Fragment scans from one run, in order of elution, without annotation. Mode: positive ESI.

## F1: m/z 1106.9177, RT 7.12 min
369.351:1000,
502.423:290,
527.445:415,
534.522:227,
535.523:366,
536.529:335,
537.532:116,
553.536:158,
554.539:144,
1106.928:320

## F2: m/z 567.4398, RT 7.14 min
181.087:19,
252.268:51,
264.268:314,
282.276:100,
369.351:122,
382.359:44,
507.384:111,
549.955:20,
550.511:20,
567.435:1000

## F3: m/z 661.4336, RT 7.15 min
370.348:22,
383.333:119,
493.248:88,
549.312:101,
549.338:7,
605.368:163,
626.481:10,
643.533:15,
661.435:1000

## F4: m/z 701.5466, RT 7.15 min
243.226:40,
315.192:59,
333.204:113,
369.350:462,
370.363:44,
648.504:35,
683.514:30,
683.539:38,
683.565:48,
701.548:1000

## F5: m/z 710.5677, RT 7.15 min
307.193:33,
325.199:55,
334.244:94,
352.254:46,
369.352:216,
383.332:338,
650.502:1000,
692.550:33,
693.547:293,
710.568:442

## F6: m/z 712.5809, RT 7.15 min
293.206:109,
367.335:705,
369.351:923,
383.330:177,
385.339:101,
652.503:154,
659.552:78,
677.543:227,
695.543:116,
712.579:1000

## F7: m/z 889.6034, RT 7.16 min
219.174:413,
362.173:94,
363.178:61,
564.339:82,
581.345:87,
686.374:152,
742.441:141,
743.451:176,
799.511:826,
889.599:1000

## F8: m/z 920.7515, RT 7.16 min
534.519:117,
611.467:145,
753.604:214,
767.617:229,
785.621:150,
849.691:215,
860.560:103,
867.704:959,
885.711:263,
920.749:1000

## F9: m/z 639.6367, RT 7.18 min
88.113:431,
264.265:91,
369.352:68,
510.177:67,
534.520:284,
552.522:74,
622.315:409,
622.398:85,
622.415:129,
639.635:1000

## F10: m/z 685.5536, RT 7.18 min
135.118:56,
259.255:52,
317.207:83,
369.353:554,
370.350:97,
383.329:42,
534.523:58,
650.521:50,
667.543:112,
685.546:1000

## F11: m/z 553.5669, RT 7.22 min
252.269:63,
253.272:61,
264.269:576,
265.272:601,
282.280:93,
283.283:97,
505.516:54,
517.516:171,
535.527:1000

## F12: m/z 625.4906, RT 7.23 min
59.065:170,
264.271:200,
369.351:526,
370.356:1000,
397.374:105,
398.380:119,
534.519:439,
565.425:100,
608.471:294,
625.481:949

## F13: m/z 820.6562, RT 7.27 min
184.073:163,
762.598:1000

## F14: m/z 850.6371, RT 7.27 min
184.073:115,
575.506:18,
746.631:9,
762.600:47,
762.630:8,
763.601:304,
790.495:8,
791.554:9,
815.619:7,
850.628:1000

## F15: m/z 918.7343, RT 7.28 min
277.216:69,
573.490:80,
589.478:333,
605.478:124,
627.460:383,
759.574:60,
785.627:38,
865.684:384,
883.697:929,
918.733:1000

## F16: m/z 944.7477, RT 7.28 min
277.218:53,
599.502:47,
615.498:250,
627.460:169,
631.490:44,
785.593:50,
873.694:84,
891.704:352,
909.714:663,
944.749:1000

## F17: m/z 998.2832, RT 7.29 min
281.052:38,
341.018:44,
355.069:164,
371.101:169,
429.089:113,
445.119:101,
503.105:59,
519.141:23,
963.248:103,
998.285:1000

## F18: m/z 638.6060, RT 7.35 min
283.264:90,
311.293:104,
369.350:1000,
370.357:157,
371.359:119,
490.402:104,
509.188:166,
565.245:123,
621.308:665,
638.607:777

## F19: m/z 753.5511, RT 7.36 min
161.133:56,
349.199:89,
367.195:259,
369.351:1000,
370.354:923,
385.203:836,
574.489:146,
718.539:121,
735.542:68,
736.553:156

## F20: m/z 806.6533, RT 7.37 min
184.073:406,
369.349:232,
507.363:578,
509.383:291,
533.385:201,
575.505:179,
577.523:277,
601.515:269,
771.616:1000,
789.620:302

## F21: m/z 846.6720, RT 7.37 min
184.073:139,
555.366:21,
575.496:50,
577.510:21,
788.613:1000,
811.605:38,
828.641:21,
828.667:25,
829.282:21,
829.620:68

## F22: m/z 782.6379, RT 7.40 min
184.073:536,
264.268:146,
369.352:316,
383.367:147,
397.383:1000,
575.504:233,
602.587:298,
747.587:510,
764.637:659,
765.592:194

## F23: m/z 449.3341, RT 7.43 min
59.063:1000,
419.304:30,
419.338:59

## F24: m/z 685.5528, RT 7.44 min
161.135:23,
243.210:25,
299.199:42,
317.214:47,
369.351:513,
383.330:1000,
650.520:81,
667.537:41,
668.526:50,
685.555:782

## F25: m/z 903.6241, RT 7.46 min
219.173:320,
362.170:114,
742.458:134,
798.485:112,
799.514:566,
816.629:154,
850.697:1000,
868.707:142,
885.674:114,
886.642:122

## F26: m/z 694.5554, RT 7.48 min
369.350:57,
383.329:61,
384.334:71,
397.296:140,
421.293:185,
423.310:31,
575.501:455,
579.532:419,
677.540:49,
694.558:1000

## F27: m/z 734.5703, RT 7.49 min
331.191:60,
349.199:129,
369.351:573,
383.331:46,
463.342:46,
573.478:35,
699.531:33,
716.554:31,
717.544:156,
734.572:1000

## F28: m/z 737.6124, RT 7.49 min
315.196:44,
333.205:119,
334.209:78,
351.218:133,
352.220:94,
369.351:813,
370.355:1000,
684.541:56,
702.552:119,
720.562:351

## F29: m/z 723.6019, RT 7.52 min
367.335:633,
368.338:717,
369.353:430,
370.353:351,
575.505:181,
576.505:1000,
582.543:149,
688.567:183,
705.584:170,
706.574:216

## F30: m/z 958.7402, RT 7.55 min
183.102:62,
369.350:406,
551.445:137,
568.471:182,
575.502:98,
577.515:24,
905.687:96,
923.696:135,
941.708:43,
958.729:1000

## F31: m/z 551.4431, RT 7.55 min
149.131:30,
161.134:30,
165.091:61,
175.152:26,
183.102:63,
229.191:30,
233.225:31,
273.256:22,
369.351:1000,
551.447:168

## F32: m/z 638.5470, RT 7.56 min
88.114:230,
369.352:402,
383.364:40,
509.179:33,
565.242:41,
603.480:41,
603.529:77,
621.312:143,
621.490:38,
638.547:1000

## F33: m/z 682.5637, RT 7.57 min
369.351:215,
409.295:262,
411.307:234,
437.324:135,
497.269:108,
549.483:475,
549.500:317,
664.627:146,
665.459:774,
682.556:1000

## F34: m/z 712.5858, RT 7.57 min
291.196:52,
293.211:37,
309.206:95,
367.336:93,
369.352:1000,
659.540:47,
677.546:275,
694.567:37,
695.558:90,
712.583:562

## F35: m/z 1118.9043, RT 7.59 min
183.102:171,
369.352:1000,
383.337:28,
551.447:447,
568.472:554,
727.548:52,
728.563:81,
1060.728:47,
1083.750:37,
1118.901:889

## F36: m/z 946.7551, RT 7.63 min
601.520:39,
615.491:45,
617.508:86,
629.473:139,
631.489:97,
811.647:35,
893.722:176,
911.728:344,
928.719:47,
946.755:1000

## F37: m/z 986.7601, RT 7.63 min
575.503:125,
577.515:83,
601.514:65,
677.473:41,
695.485:37,
915.708:58,
933.710:191,
951.721:195,
969.723:50,
986.758:1000

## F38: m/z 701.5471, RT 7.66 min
315.195:32,
333.210:42,
369.350:195,
383.330:811,
439.200:30,
495.266:69,
551.327:61,
607.394:28,
683.527:23,
701.545:1000

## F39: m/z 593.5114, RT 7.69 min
196.130:25,
225.152:34,
257.245:21,
263.245:36,
313.272:186,
337.273:160,
369.350:39,
575.500:1000,
575.548:43,
593.510:547

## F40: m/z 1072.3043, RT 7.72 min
281.050:32,
355.069:135,
371.103:128,
429.089:81,
445.121:94,
503.112:48,
664.458:25,
1037.258:66,
1037.298:37,
1072.307:1000

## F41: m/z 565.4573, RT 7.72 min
165.053:186,
282.278:1000,
299.305:295,
309.326:347,
310.308:869,
327.335:415,
369.352:546,
436.355:144,
520.478:158,
548.400:178

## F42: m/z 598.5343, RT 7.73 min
299.256:308,
313.274:124,
325.272:80,
327.287:31,
339.289:343,
369.348:201,
561.686:33,
563.501:1000,
581.515:61,
598.538:541

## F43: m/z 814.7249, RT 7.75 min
125.000:37,
184.073:1000,
185.076:292,
796.676:124,
812.067:90

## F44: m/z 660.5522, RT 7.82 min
269.227:74,
313.274:125,
339.285:88,
369.351:1000,
565.483:125,
582.482:84,
582.501:97,
625.507:435,
643.524:170,
660.552:532

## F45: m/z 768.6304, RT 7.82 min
369.353:168,
383.368:86,
397.384:32,
398.386:30,
411.310:129,
435.309:255,
575.501:1000,
691.549:25,
733.590:357,
750.624:21

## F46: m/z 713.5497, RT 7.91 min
327.200:218,
345.208:957,
368.337:82,
369.350:701,
370.355:1000,
411.361:481,
468.373:82,
552.511:144,
660.513:86,
696.569:250

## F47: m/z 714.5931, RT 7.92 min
345.209:78,
346.208:111,
369.350:1000,
370.353:94,
371.360:55,
411.364:47,
412.369:76,
577.507:53,
679.570:169,
696.574:61

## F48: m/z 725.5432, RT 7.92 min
357.203:63,
369.350:163,
370.352:477,
371.356:444,
372.361:189,
540.436:30,
578.517:68,
672.568:116,
690.577:78,
725.549:1000

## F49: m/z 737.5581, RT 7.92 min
351.201:356,
369.209:622,
369.351:939,
370.355:1000,
440.343:114,
463.342:169,
464.345:283,
576.503:215,
702.547:301,
720.564:244

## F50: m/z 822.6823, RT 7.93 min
369.353:213,
463.338:297,
465.355:198,
505.388:384,
523.400:743,
531.401:513,
549.410:969,
577.516:1000,
787.632:457,
805.636:270

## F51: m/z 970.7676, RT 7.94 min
575.499:100,
577.513:37,
601.513:55,
655.493:40,
679.492:61,
899.707:46,
917.723:150,
935.732:189,
953.740:49,
970.762:1000

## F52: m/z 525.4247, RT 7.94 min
157.089:40,
184.071:86,
369.354:1000,
508.518:502,
508.536:215,
525.418:656

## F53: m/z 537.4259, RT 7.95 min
81.074:48,
147.065:64,
169.095:46,
217.194:26,
229.194:27,
282.059:215,
287.278:127,
369.349:1000,
519.548:40,
537.429:547

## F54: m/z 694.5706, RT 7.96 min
326.231:27,
369.353:258,
370.352:42,
579.531:630,
659.542:51,
676.563:52,
676.595:28,
677.511:27,
677.540:36,
694.567:1000

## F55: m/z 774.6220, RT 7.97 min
184.073:35,
313.276:28,
337.275:28,
369.352:105,
477.357:181,
501.354:465,
575.502:120,
756.599:29,
757.594:379,
774.618:1000

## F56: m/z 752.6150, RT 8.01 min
317.208:55,
335.220:57,
367.334:49,
369.351:606,
383.365:400,
479.341:73,
577.515:137,
699.569:67,
717.569:132,
752.606:1000

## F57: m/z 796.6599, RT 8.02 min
367.326:128,
369.351:665,
397.382:134,
439.341:197,
463.341:1000,
523.396:171,
575.501:463,
603.528:190,
719.570:133,
761.623:451

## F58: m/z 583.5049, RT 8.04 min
133.100:44,
147.122:35,
203.175:36,
217.214:84,
369.351:1000,
370.360:220,
566.475:45,
566.546:45,
566.570:76,
583.513:123

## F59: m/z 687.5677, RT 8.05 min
161.132:30,
301.218:43,
319.225:69,
367.336:38,
369.352:1000,
370.355:58,
371.358:29,
557.508:24,
669.559:83,
687.567:724

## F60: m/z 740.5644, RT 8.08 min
147.116:44,
161.133:42,
337.234:43,
369.352:718,
370.355:1000,
371.358:624,
579.527:55,
687.561:63,
705.572:165,
723.579:52

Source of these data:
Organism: Rattus norvegicus
Genotype: low capacity runner
Time: 52 weeks of diet
Material: plasma
Treatment: ad libitum feeding
Method: reversed phase LC-QTOF
Feeding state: Fast
Dataset: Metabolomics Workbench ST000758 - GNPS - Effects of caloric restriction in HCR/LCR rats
